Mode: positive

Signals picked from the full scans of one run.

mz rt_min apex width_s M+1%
137.965 6.59 7.7e1 295 -
177.054 6.59 5.7e1 25 -
140.996 6.61 8.5e1 15 -
149.932 6.61 7.2e1 7 -
186.981 6.61 6.3e1 7 -
182.962 6.62 6.3e1 6 -
663.263 6.63 8.5e1 3 -
141.985 6.64 3.6e1 11 -
495.221 6.65 9.8e1 5 -
422.176 6.65 4.5e1 3 -
647.267 6.66 5.9e1 3 36
493.082 6.67 7.1e1 3 -
140.992 6.68 9.4e1 8 -
186.979 6.70 6.7e1 6 -
125.965 6.71 6.5e1 75 -
119.959 6.71 3.4e1 30 -
178.992 6.73 4.8e1 9 -
114.957 6.76 4.3e1 22 -
186.975 6.80 9.3e1 6 -
633.259 6.84 4.8e1 2 38
209.118 6.85 4.2e1 3 -
304.979 6.87 3.6e1 4 -
449.093 6.88 3.9e1 3 -
178.989 6.89 5.9e1 17 20
579.160 6.92 5.1e1 6 -
114.960 6.95 5.0e1 48 -
182.963 6.98 6.3e1 45 -
177.054 6.99 5.3e1 42 -
186.958 7.00 3.6e1 4 -
581.151 7.04 3.5e1 3 -
579.164 7.05 5.8e1 4 -
112.016 7.06 1.1e2 4 -
140.991 7.07 1.0e2 5 -
101.966 7.10 8.2e1 411 -
186.979 7.14 7.7e1 4 -
141.955 7.15 5.1e1 4 -
297.082 7.15 3.6e1 25 -
581.215 7.16 5.0e1 4 -
600.294 7.18 3.4e1 4 -
149.023 7.20 4.3e1 47 -
